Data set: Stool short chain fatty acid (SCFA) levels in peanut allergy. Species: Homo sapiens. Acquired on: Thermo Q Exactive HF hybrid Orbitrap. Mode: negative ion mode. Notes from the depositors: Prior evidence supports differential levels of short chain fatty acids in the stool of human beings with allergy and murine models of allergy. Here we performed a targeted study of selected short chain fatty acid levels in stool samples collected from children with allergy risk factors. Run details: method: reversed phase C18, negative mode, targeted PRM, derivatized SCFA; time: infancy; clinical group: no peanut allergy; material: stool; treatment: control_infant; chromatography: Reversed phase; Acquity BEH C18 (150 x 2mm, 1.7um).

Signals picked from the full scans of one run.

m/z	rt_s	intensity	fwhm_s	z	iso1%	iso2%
388.801	245	1.8e4	7	-	-	-
171.946	245	1.8e4	16	-	-	-
416.847	245	1.5e4	8	-	-	-
220.950	245	1.3e4	9	-	-	-
244.013	245	9.9e3	4	-	-	-
191.867	245	9.5e3	5	-	-	-
323.873	245	9.5e3	8	-	-	-
258.819	245	8.9e3	6	-	-	-
190.947	246	2.9e4	11	-	-	-
166.894	246	2.2e4	9	-	-	-
220.849	246	2.0e4	12	-	-	-
332.847	246	1.9e4	10	-	-	-
240.063	246	1.4e4	6	-	-	-
366.870	246	1.3e4	12	-	-	-
199.851	246	1.2e4	27	-	-	-
228.963	246	9.3e3	7	-	-	-
181.931	246	8.8e3	14	-	-	-
254.880	246	8.7e3	3	-	-	-
218.982	246	8.3e3	3	-	-	-
156.865	246	7.4e3	3	-	-	-
266.855	246	1.6e4	9	-	-	-
272.921	246	1.2e4	30	-	-	-
242.875	246	1.2e4	44	-	-	-
237.908	246	1.0e4	5	-	-	-
217.854	246	2.2e4	12	-	-	-
320.865	246	2.1e4	9	-	-	-
236.858	246	1.1e4	6	-	-	-
181.838	246	1.0e4	7	-	-	-
301.824	246	9.8e3	3	-	-	-
231.854	246	9.7e3	6	-	-	-
390.875	246	9.5e3	3	-	-	-
446.767	246	8.4e3	2	-	-	-
244.900	246	7.4e3	9	-	-	-
235.989	247	2.8e4	6	-	-	-
195.924	247	1.7e4	17	-	-	-
150.916	247	9.0e3	6	-	-	-
193.932	247	3.0e4	16	-	-	-
236.878	247	2.2e4	15	-	-	-
378.106	247	2.0e4	6	-	-	-
172.957	247	1.9e4	11	-	-	-
255.858	247	1.8e4	15	-	-	-
175.930	247	1.2e4	8	-	-	-
263.856	247	1.2e4	24	-	-	-
306.859	247	1.2e4	23	-	-	-
212.911	247	1.2e4	18	-	-	-
262.892	247	1.1e4	44	-	-	-
330.839	247	1.0e4	4	-	-	-
287.776	247	8.7e3	4	-	-	-
164.931	247	7.9e3	3	-	-	-
291.865	247	2.4e4	45	-	-	-
317.945	247	1.8e4	14	-	-	-
340.860	247	1.7e4	11	-	-	-
396.892	247	1.6e4	21	-	-	-
269.926	247	1.3e4	45	-	-	-
345.865	247	9.5e3	2	-	-	-
225.846	247	9.5e3	19	-	-	-
181.899	247	8.7e3	2	-	-	-
259.934	247	7.6e3	2	-	-	-
229.901	247	7.1e3	3	-	-	-
176.883	247	2.6e4	40	-	-	-
198.885	247	2.6e4	17	-	-	-
264.910	247	1.4e4	15	-	-	-
321.912	247	1.1e4	42	-	-	-
233.856	248	2.1e4	18	-	-	-
307.891	248	1.9e4	37	-	-	-
342.855	248	1.3e4	10	-	-	-
332.932	248	1.2e4	35	-	-	-
266.873	248	1.2e4	9	-	-	-
353.856	248	1.1e4	3	-	-	-
166.943	248	8.1e3	7	-	-	-
392.847	248	1.2e4	29	-	-	-
308.890	248	1.0e4	27	-	-	-
381.787	248	7.9e3	3	-	-	-
234.856	248	7.3e3	5	-	-	-
192.881	248	6.7e3	5	-	-	-
223.902	248	2.8e4	5	-	-	-
330.900	248	2.1e4	18	-	-	-
265.887	248	1.8e4	19	-	-	-
150.934	248	1.7e4	16	-	-	-
186.914	248	1.4e4	20	-	-	-
257.847	248	1.2e4	14	-	-	-
445.832	248	1.1e4	17	-	-	-
240.903	248	9.2e3	25	-	-	-
235.003	248	7.0e3	4	-	-	-
377.844	248	2.8e4	19	-	-	-
209.919	248	2.0e4	15	-	-	-
321.904	248	1.9e4	50	-	-	-
223.848	248	1.8e4	26	-	-	-
299.991	248	1.7e4	4	-	-	-
278.853	248	1.5e4	19	-	-	-
161.913	248	1.2e4	19	-	-	-
175.887	248	1.1e4	25	-	-	-
318.875	248	1.1e4	17	-	-	-
254.917	248	9.7e3	4	-	-	-
272.925	248	8.8e3	5	-	-	-
367.815	248	6.8e3	2	-	-	-
163.941	249	2.8e4	43	-	-	-
253.819	249	1.5e4	19	-	-	-
214.859	249	1.2e4	19	-	-	-
333.898	249	9.8e3	2	-	-	-
267.010	249	9.7e3	3	-	-	-
211.914	249	9.1e3	9	-	-	-
327.860	249	8.2e3	3	-	-	-
193.926	249	1.8e4	26	-	-	-
249.942	249	1.2e4	26	-	-	-
268.869	249	8.6e3	9	-	-	-
284.089	249	7.4e3	2	-	-	-
264.889	249	7.3e3	16	-	-	-
223.902	249	2.7e4	1	-	-	-
322.887	249	2.3e4	21	-	-	-
184.897	249	1.9e4	16	-	-	-
195.907	249	1.5e4	27	-	-	-
186.892	249	1.4e4	21	-	-	-
316.849	249	1.3e4	28	-	-	-
337.889	249	1.2e4	42	-	-	-
297.846	249	9.0e3	4	-	-	-
172.871	249	8.9e3	7	-	-	-
418.846	249	8.7e3	3	-	-	-
212.979	249	8.2e3	4	-	-	-
229.988	249	7.8e3	1	-	-	-
311.875	249	7.3e3	3	-	-	-
224.921	249	2.7e4	36	-	-	-
201.906	249	2.0e4	38	-	-	-
379.821	249	1.8e4	26	-	-	-
399.920	249	1.6e4	37	-	-	-
319.810	249	1.5e4	32	-	-	-
324.883	249	1.1e4	18	-	-	-
218.869	249	9.7e3	51	-	-	-
276.922	249	9.7e3	2	-	-	-
327.844	249	9.0e3	3	-	-	-
390.875	249	7.9e3	2	-	-	-
205.787	249	6.5e3	2	-	-	-
320.904	249	6.4e3	3	-	-	-
325.901	250	2.0e4	29	-	-	-
314.874	250	1.5e4	29	-	-	-
200.880	250	1.4e4	16	-	-	-
387.834	250	1.3e4	18	-	-	-
237.907	250	1.0e4	40	-	-	-
280.825	250	7.5e3	2	-	-	-
306.910	250	7.1e3	3	-	-	-
215.886	250	2.3e4	27	-	-	-
357.858	250	1.7e4	16	-	-	-
299.828	250	1.5e4	14	-	-	-
175.941	250	1.2e4	27	-	-	-
283.954	250	1.1e4	32	-	-	-
292.909	250	1.1e4	46	-	-	-
157.930	250	9.6e3	10	-	-	-
369.861	250	9.4e3	7	-	-	-
383.857	250	9.3e3	5	-	-	-
161.045	250	9.3e3	6	-	-	-
291.008	250	8.8e3	6	-	-	-
301.805	250	8.5e3	25	-	-	-
423.128	250	7.3e3	2	-	-	-
307.861	250	7.2e3	4	-	-	-
354.836	250	6.5e3	2	-	-	-
194.855	250	1.3e4	38	-	-	-
159.886	250	1.0e4	14	-	-	-
161.925	250	9.1e3	8	-	-	-
196.947	250	7.3e3	3	-	-	-
333.930	250	6.6e3	3	-	-	-
386.088	250	6.5e3	2	-	-	-
255.918	250	6.4e3	5	-	-	-
259.897	251	1.1e4	25	-	-	-
191.867	251	8.7e3	25	-	-	-
203.879	251	7.8e3	6	-	-	-
223.902	251	3.0e4	2	-	-	-
330.839	251	1.1e4	17	-	-	-
353.857	251	1.4e4	6	-	-	-
255.026	251	5.7e3	2	-	-	-
227.913	251	1.1e4	28	-	-	-
355.894	251	8.1e3	7	-	-	-
343.894	251	7.0e3	3	-	-	-
154.897	251	5.9e3	2	-	-	-
309.870	252	2.7e4	66	-	-	-
229.901	252	6.2e3	2	-	-	-
378.779	252	2.5e4	33	-	-	-
309.880	252	2.1e4	23	-	-	-
216.872	252	1.4e4	39	-	-	-
236.857	252	7.0e3	3	-	-	-
209.929	252	9.0e3	33	-	-	-
236.887	253	1.3e4	19	-	-	-
312.834	253	8.5e3	4	-	-	-
276.922	253	8.3e3	11	-	-	-
169.907	253	8.0e3	6	-	-	-
159.938	253	7.4e3	3	-	-	-
164.930	253	6.0e3	2	-	-	-
164.046	253	5.8e3	3	-	-	-
207.984	253	1.9e4	8	-	-	-
323.111	253	1.4e4	4	-	-	-
234.929	253	1.3e4	15	-	-	-
183.913	253	1.1e4	16	-	-	-
272.899	253	9.6e3	3	-	-	-
423.850	253	7.8e3	4	-	-	-
319.888	253	6.2e3	2	-	-	-
379.840	253	1.0e4	10	-	-	-
264.935	253	8.3e3	6	-	-	-
178.815	253	7.7e3	3	-	-	-
311.875	253	7.6e3	2	-	-	-
369.906	253	7.4e3	2	-	-	-
174.828	253	6.8e3	5	-	-	-
